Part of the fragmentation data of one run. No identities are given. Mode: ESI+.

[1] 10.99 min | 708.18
ProductMz | 97.01 | 157.53 | 158.96 | 224.06 | 226.95 | 228.95 | 242.92 | 270.97 | 285.92 | 348.84 | 353.27 | 362.03 | 362.92 | 364.94 | 366.90 | 429.08 | 430.91 | 439.88 | 457.15 | 468.39 | 502.93 | 515.93 | 541.26 | 566.87 | 573.16 | 634.88 | 641.07 | 644.93 | 651.83 | 705.47 | 706.47 | 708.06 | 708.17
height | 5 | 4 | 4 | 4 | 6 | 5 | 3 | 4 | 5 | 5 | 4 | 4 | 3 | 3 | 4 | 4 | 4 | 4 | 4 | 4 | 7 | 5 | 5 | 4 | 5 | 4 | 3 | 5 | 4 | 6 | 3 | 3 | 100

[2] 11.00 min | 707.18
ProductMz | 56.63 | 58.15 | 76.88 | 117.04 | 158.96 | 178.95 | 226.95 | 236.13 | 242.92 | 298.09 | 298.98 | 308.82 | 329.24 | 332.92 | 357.07 | 362.93 | 363.92 | 373.10 | 422.89 | 430.91 | 437.90 | 462.84 | 478.24 | 498.91 | 506.78 | 540.89 | 566.90 | 634.90 | 642.47 | 648.84 | 680.41 | 692.19 | 705.48 | 707.17 | 707.31 | 707.50
height | 2 | 2 | 2 | 2 | 4 | 2 | 10 | 2 | 2 | 2 | 2 | 2 | 2 | 2 | 2 | 2 | 3 | 3 | 2 | 8 | 2 | 2 | 2 | 2 | 2 | 2 | 2 | 2 | 2 | 2 | 2 | 2 | 4 | 100 | 2 | 2

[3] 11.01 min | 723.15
ProductMz | 158.97 | 202.99 | 226.95 | 242.93 | 243.94 | 249.92 | 250.89 | 277.18 | 320.86 | 362.93 | 380.92 | 385.17 | 425.26 | 430.92 | 431.93 | 441.16 | 447.90 | 492.87 | 498.91 | 522.84 | 566.90 | 567.91 | 583.88 | 587.16 | 628.36 | 651.74 | 702.88 | 712.05 | 716.49 | 718.32 | 720.03 | 721.47 | 723.03 | 723.14 | 723.54
height | 8 | 4 | 14 | 4 | 3 | 4 | 4 | 8 | 4 | 4 | 5 | 5 | 5 | 6 | 5 | 4 | 6 | 5 | 5 | 5 | 3 | 5 | 4 | 4 | 5 | 5 | 4 | 5 | 4 | 5 | 4 | 7 | 3 | 100 | 4

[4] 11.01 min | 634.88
ProductMz | 158.96 | 159.11 | 174.30 | 196.05 | 226.87 | 226.95 | 227.02 | 227.06 | 229.58 | 294.94 | 295.95 | 333.96 | 362.93 | 363.94 | 430.91 | 430.97 | 431.92 | 433.28 | 498.90 | 498.97 | 499.92 | 502.99 | 523.25 | 551.11 | 566.89 | 567.02 | 570.95 | 573.15 | 632.46 | 633.15 | 634.88
height | 83 | 8 | 10 | 11 | 10 | 100 | 8 | 8 | 8 | 17 | 15 | 7 | 32 | 9 | 84 | 8 | 8 | 9 | 18 | 8 | 8 | 8 | 7 | 8 | 8 | 8 | 10 | 7 | 9 | 7 | 6

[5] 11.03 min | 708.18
ProductMz | 133.98 | 158.96 | 172.12 | 201.81 | 218.93 | 226.95 | 231.93 | 235.12 | 242.93 | 266.09 | 276.93 | 289.11 | 294.94 | 362.92 | 378.88 | 379.91 | 383.22 | 404.93 | 430.91 | 434.92 | 475.98 | 498.99 | 514.07 | 568.89 | 573.71 | 582.96 | 583.89 | 625.89 | 634.86 | 643.09 | 651.88 | 677.27 | 702.90 | 705.48 | 705.89 | 708.17
height | 11 | 10 | 9 | 11 | 10 | 40 | 9 | 11 | 14 | 10 | 9 | 9 | 11 | 11 | 9 | 11 | 14 | 9 | 14 | 11 | 9 | 11 | 11 | 11 | 11 | 11 | 11 | 9 | 9 | 9 | 10 | 11 | 13 | 31 | 11 | 100

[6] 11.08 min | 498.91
ProductMz | 52.86 | 82.79 | 97.42 | 101.48 | 131.16 | 148.50 | 158.96 | 226.95 | 227.95 | 228.96 | 294.93 | 317.59 | 318.88 | 320.87 | 362.92 | 364.89 | 430.91 | 496.31 | 496.38 | 497.32 | 497.37
height | 7 | 9 | 7 | 7 | 7 | 7 | 19 | 100 | 15 | 4 | 8 | 7 | 6 | 6 | 18 | 6 | 8 | 5 | 6 | 7 | 6

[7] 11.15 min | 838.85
ProductMz | 63.42 | 92.61 | 135.00 | 144.94 | 158.08 | 158.96 | 200.96 | 226.95 | 227.96 | 228.95 | 276.94 | 294.94 | 348.95 | 362.93 | 364.95 | 393.29 | 430.92 | 431.92 | 492.84 | 493.92 | 498.90 | 515.93 | 533.00 | 566.89 | 567.88 | 634.88 | 702.87 | 703.87 | 704.87 | 709.08 | 770.85 | 771.91 | 799.56 | 805.19 | 838.56 | 838.86
height | 7 | 7 | 7 | 7 | 11 | 35 | 10 | 100 | 9 | 9 | 9 | 18 | 8 | 39 | 8 | 9 | 46 | 9 | 11 | 8 | 15 | 8 | 7 | 64 | 7 | 33 | 45 | 12 | 9 | 9 | 11 | 8 | 10 | 7 | 9 | 9

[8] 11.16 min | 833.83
ProductMz | 158.96 | 212.85 | 216.92 | 226.95 | 227.97 | 229.67 | 243.93 | 270.50 | 294.94 | 354.91 | 359.92 | 362.93 | 401.93 | 422.89 | 430.91 | 432.91 | 444.90 | 455.06 | 490.87 | 498.90 | 499.31 | 558.86 | 566.89 | 624.89 | 634.88 | 655.43 | 694.86 | 694.92 | 702.87 | 703.39 | 706.85 | 770.85 | 774.23 | 833.52
height | 18 | 8 | 8 | 100 | 9 | 7 | 7 | 10 | 6 | 10 | 7 | 14 | 9 | 9 | 31 | 8 | 8 | 8 | 10 | 5 | 7 | 7 | 49 | 8 | 19 | 8 | 9 | 9 | 25 | 8 | 7 | 5 | 8 | 11

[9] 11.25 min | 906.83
ProductMz | 158.96 | 222.09 | 226.95 | 227.95 | 234.11 | 242.93 | 285.01 | 294.94 | 357.89 | 362.93 | 363.93 | 364.94 | 379.91 | 422.90 | 430.92 | 445.02 | 448.91 | 498.90 | 499.90 | 505.88 | 566.89 | 570.85 | 583.91 | 634.87 | 702.86 | 703.85 | 703.89 | 760.83 | 770.85 | 771.85 | 838.84 | 904.59 | 906.58 | 906.82
height | 5 | 5 | 100 | 5 | 5 | 6 | 5 | 14 | 6 | 19 | 5 | 11 | 6 | 5 | 22 | 6 | 4 | 18 | 5 | 5 | 16 | 5 | 5 | 26 | 9 | 5 | 4 | 5 | 48 | 7 | 11 | 4 | 5 | 7

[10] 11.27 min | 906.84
ProductMz | 60.16 | 145.57 | 158.96 | 226.95 | 227.96 | 230.98 | 242.92 | 243.95 | 264.13 | 294.94 | 362.92 | 363.94 | 364.92 | 366.91 | 375.08 | 419.35 | 420.90 | 430.91 | 488.88 | 498.89 | 499.89 | 566.88 | 619.53 | 632.99 | 634.88 | 634.99 | 635.87 | 636.87 | 702.86 | 703.87 | 770.86 | 828.83 | 838.85 | 842.56 | 906.60 | 906.80
height | 6 | 6 | 9 | 100 | 12 | 6 | 6 | 8 | 6 | 15 | 49 | 7 | 7 | 6 | 7 | 6 | 6 | 14 | 6 | 15 | 6 | 11 | 7 | 6 | 29 | 8 | 6 | 5 | 24 | 5 | 19 | 7 | 12 | 7 | 7 | 10

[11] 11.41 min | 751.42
ProductMz | 158.96 | 216.93 | 226.95 | 237.12 | 243.94 | 295.59 | 352.89 | 362.92 | 387.21 | 388.86 | 402.22 | 430.92 | 436.39 | 440.17 | 479.91 | 567.98 | 685.21 | 685.43 | 686.44 | 693.36 | 694.85 | 696.35 | 702.85 | 702.95 | 709.38 | 709.53 | 710.39 | 711.38 | 712.38 | 713.37 | 749.49 | 749.60 | 751.41 | 751.52
height | 6 | 7 | 10 | 7 | 7 | 15 | 8 | 7 | 8 | 7 | 7 | 19 | 9 | 8 | 8 | 10 | 7 | 13 | 6 | 5 | 8 | 6 | 7 | 8 | 100 | 12 | 73 | 71 | 19 | 7 | 7 | 8 | 8 | 11

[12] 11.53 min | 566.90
ProductMz | 121.48 | 158.96 | 160.97 | 201.98 | 226.95 | 228.96 | 229.65 | 229.73 | 230.93 | 275.16 | 281.29 | 282.28 | 282.31 | 294.94 | 311.30 | 347.33 | 362.18 | 362.93 | 363.60 | 363.92 | 364.93 | 364.99 | 365.04 | 365.94 | 430.92 | 431.91 | 460.26 | 462.25 | 464.15 | 471.32 | 498.89 | 532.86 | 564.36 | 566.56 | 566.61 | 566.90
height | 5 | 45 | 5 | 4 | 83 | 4 | 5 | 4 | 3 | 5 | 4 | 5 | 4 | 38 | 6 | 5 | 5 | 100 | 4 | 9 | 4 | 6 | 5 | 5 | 56 | 10 | 5 | 6 | 5 | 5 | 4 | 5 | 6 | 5 | 5 | 4

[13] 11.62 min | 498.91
ProductMz | 90.99 | 111.00 | 156.99 | 158.97 | 218.92 | 226.78 | 226.95 | 227.95 | 228.95 | 292.96 | 294.94 | 339.23 | 362.93 | 363.93 | 430.91 | 458.04 | 458.98 | 467.28 | 496.30 | 497.31 | 497.39
height | 5 | 7 | 4 | 30 | 5 | 4 | 100 | 4 | 4 | 4 | 5 | 4 | 14 | 6 | 5 | 5 | 4 | 4 | 5 | 4 | 4

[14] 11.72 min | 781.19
ProductMz | 73.66 | 132.99 | 135.00 | 158.96 | 226.95 | 226.99 | 252.96 | 294.93 | 298.09 | 310.92 | 337.11 | 338.11 | 362.92 | 373.01 | 430.91 | 446.89 | 447.12 | 451.36 | 498.90 | 507.88 | 512.82 | 556.90 | 592.36 | 592.80 | 634.87 | 712.38 | 770.84 | 778.56 | 779.52 | 781.18 | 781.31 | 781.44
height | 4 | 3 | 5 | 4 | 11 | 4 | 5 | 4 | 4 | 4 | 5 | 4 | 4 | 4 | 4 | 5 | 4 | 4 | 3 | 6 | 4 | 6 | 4 | 4 | 3 | 4 | 4 | 3 | 3 | 100 | 3 | 3

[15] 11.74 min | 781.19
ProductMz | 157.12 | 159.01 | 184.89 | 226.95 | 233.17 | 240.91 | 242.92 | 254.95 | 291.95 | 320.86 | 362.92 | 390.28 | 402.93 | 430.91 | 446.79 | 446.89 | 448.90 | 470.33 | 515.90 | 575.85 | 635.48 | 641.14 | 641.84 | 648.81 | 649.52 | 702.88 | 715.83 | 719.87 | 760.70 | 768.03 | 769.97 | 770.85 | 778.42 | 779.51 | 781.19 | 781.49
height | 3 | 3 | 3 | 22 | 2 | 2 | 3 | 3 | 2 | 2 | 3 | 3 | 2 | 8 | 2 | 2 | 3 | 3 | 2 | 2 | 3 | 2 | 2 | 3 | 2 | 2 | 2 | 2 | 2 | 3 | 3 | 2 | 2 | 5 | 100 | 2

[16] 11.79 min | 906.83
ProductMz | 139.08 | 148.31 | 158.96 | 176.93 | 226.30 | 226.95 | 227.95 | 228.97 | 265.96 | 282.98 | 292.97 | 294.94 | 357.15 | 362.74 | 362.93 | 430.92 | 435.89 | 498.90 | 500.90 | 565.71 | 566.89 | 579.34 | 634.87 | 635.89 | 646.96 | 702.86 | 703.87 | 770.85 | 770.91 | 771.85 | 837.62 | 838.84 | 906.57
height | 8 | 7 | 33 | 7 | 6 | 100 | 19 | 10 | 6 | 6 | 7 | 26 | 6 | 7 | 39 | 28 | 6 | 15 | 6 | 6 | 20 | 6 | 29 | 9 | 7 | 26 | 4 | 20 | 5 | 6 | 6 | 6 | 6

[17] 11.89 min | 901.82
ProductMz | 158.96 | 200.87 | 216.92 | 218.92 | 226.95 | 227.96 | 263.12 | 294.94 | 304.16 | 330.49 | 352.96 | 362.93 | 363.92 | 430.92 | 431.91 | 437.19 | 447.90 | 498.90 | 558.87 | 566.88 | 573.12 | 624.84 | 634.88 | 702.87 | 770.85 | 804.83 | 829.89 | 838.85 | 898.55 | 900.31 | 901.56
height | 17 | 7 | 8 | 12 | 100 | 11 | 8 | 11 | 8 | 7 | 9 | 43 | 6 | 42 | 9 | 8 | 6 | 13 | 8 | 17 | 8 | 8 | 28 | 25 | 15 | 7 | 9 | 10 | 5 | 7 | 8

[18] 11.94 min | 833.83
ProductMz | 140.47 | 158.96 | 216.93 | 226.95 | 228.94 | 244.97 | 263.12 | 270.97 | 294.95 | 362.93 | 363.93 | 420.90 | 427.91 | 430.92 | 431.91 | 446.89 | 480.31 | 498.90 | 566.89 | 634.88 | 638.85 | 692.82 | 696.83 | 702.86 | 703.87 | 770.85 | 833.50
height | 10 | 16 | 7 | 100 | 7 | 8 | 8 | 8 | 10 | 29 | 7 | 8 | 8 | 31 | 7 | 7 | 7 | 14 | 36 | 21 | 7 | 7 | 9 | 30 | 7 | 20 | 7

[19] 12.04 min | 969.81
ProductMz | 107.97 | 158.97 | 226.95 | 227.96 | 257.13 | 260.94 | 294.94 | 301.17 | 362.93 | 363.94 | 405.84 | 420.89 | 430.91 | 431.07 | 432.92 | 439.32 | 446.90 | 489.04 | 490.88 | 498.90 | 499.91 | 556.87 | 558.88 | 566.89 | 566.94 | 634.88 | 694.84 | 702.86 | 766.11 | 770.85 | 771.85 | 829.82 | 838.83 | 839.86 | 906.84 | 940.79
height | 6 | 12 | 100 | 6 | 9 | 8 | 17 | 8 | 36 | 7 | 10 | 4 | 17 | 6 | 6 | 7 | 7 | 7 | 8 | 9 | 7 | 6 | 6 | 10 | 6 | 10 | 5 | 21 | 6 | 11 | 13 | 6 | 4 | 7 | 8 | 7

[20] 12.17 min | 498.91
ProductMz | 90.97 | 111.16 | 144.16 | 155.20 | 158.97 | 160.97 | 180.97 | 223.48 | 226.95 | 227.27 | 227.95 | 228.96 | 260.10 | 295.94 | 298.98 | 352.56 | 362.93 | 363.93 | 366.91 | 382.80 | 396.16 | 431.93 | 453.37 | 466.83 | 496.31 | 496.37 | 496.83 | 497.39 | 498.80
height | 3 | 4 | 3 | 3 | 18 | 3 | 3 | 3 | 100 | 3 | 3 | 5 | 3 | 3 | 3 | 3 | 14 | 3 | 3 | 3 | 3 | 3 | 3 | 3 | 3 | 3 | 5 | 3 | 3

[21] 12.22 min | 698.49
ProductMz | 118.28 | 158.97 | 226.95 | 277.15 | 294.94 | 337.93 | 352.90 | 357.17 | 362.93 | 430.92 | 431.98 | 473.05 | 490.88 | 498.90 | 560.34 | 566.89 | 567.89 | 617.83 | 631.99 | 632.50 | 634.88 | 652.14 | 677.45 | 694.61 | 695.63 | 696.52 | 696.64 | 698.48 | 698.66 | 698.81
height | 7 | 18 | 100 | 5 | 5 | 6 | 5 | 5 | 18 | 48 | 5 | 7 | 4 | 21 | 5 | 22 | 5 | 5 | 5 | 5 | 11 | 6 | 6 | 4 | 5 | 7 | 6 | 28 | 4 | 7

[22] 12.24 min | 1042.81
ProductMz | 50.23 | 122.05 | 158.96 | 204.01 | 226.95 | 227.97 | 253.19 | 362.93 | 363.93 | 364.92 | 430.91 | 431.92 | 432.85 | 432.92 | 434.14 | 468.99 | 498.91 | 515.90 | 553.44 | 613.54 | 634.88 | 651.87 | 692.84 | 702.87 | 770.85 | 838.84 | 838.98 | 857.92 | 890.46 | 906.84 | 907.83 | 940.80 | 974.82 | 975.63 | 978.27 | 1042.81
height | 8 | 9 | 46 | 14 | 100 | 8 | 11 | 59 | 9 | 7 | 55 | 10 | 8 | 7 | 8 | 10 | 10 | 9 | 8 | 7 | 9 | 9 | 7 | 21 | 23 | 18 | 10 | 8 | 7 | 17 | 9 | 7 | 11 | 8 | 9 | 20

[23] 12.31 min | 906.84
ProductMz | 128.73 | 147.07 | 158.97 | 158.99 | 180.23 | 199.22 | 226.86 | 226.95 | 227.96 | 228.96 | 229.32 | 242.92 | 294.94 | 336.93 | 362.93 | 363.93 | 363.97 | 420.14 | 430.91 | 431.92 | 498.90 | 561.12 | 566.89 | 634.88 | 635.88 | 673.20 | 702.86 | 703.87 | 704.89 | 770.84 | 800.84 | 804.85 | 838.83 | 839.52 | 906.82 | 906.86
height | 7 | 6 | 19 | 5 | 4 | 5 | 4 | 100 | 8 | 5 | 4 | 6 | 16 | 5 | 44 | 5 | 5 | 4 | 17 | 4 | 20 | 5 | 20 | 32 | 8 | 6 | 16 | 6 | 6 | 21 | 4 | 5 | 16 | 5 | 7 | 6

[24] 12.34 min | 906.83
ProductMz | 158.96 | 166.03 | 226.95 | 227.05 | 227.95 | 228.96 | 252.91 | 294.94 | 362.92 | 363.93 | 364.93 | 423.88 | 430.91 | 431.91 | 432.92 | 461.27 | 480.83 | 498.90 | 499.90 | 515.01 | 566.89 | 567.02 | 583.88 | 634.87 | 635.04 | 635.89 | 702.86 | 703.86 | 745.79 | 770.68 | 770.84 | 770.91 | 838.83 | 902.65 | 904.60 | 906.57
height | 26 | 4 | 100 | 4 | 12 | 5 | 5 | 9 | 29 | 8 | 4 | 4 | 25 | 4 | 4 | 4 | 4 | 16 | 6 | 5 | 13 | 4 | 5 | 39 | 4 | 7 | 17 | 4 | 4 | 6 | 18 | 4 | 6 | 4 | 5 | 15

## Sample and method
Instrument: maXis
Preparation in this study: Compounds in DMSO at 10 mM, pooled from plate wells, analysed by LC-MS/MS on a maXis qTOF.
Run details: extract: DMSO; material: pooled drug library compounds in DMSO; source collection: NIH clinical collection plate; run type: standard
Project: FDA(Selleckchemicals) NIHcollectionIandII
MassIVE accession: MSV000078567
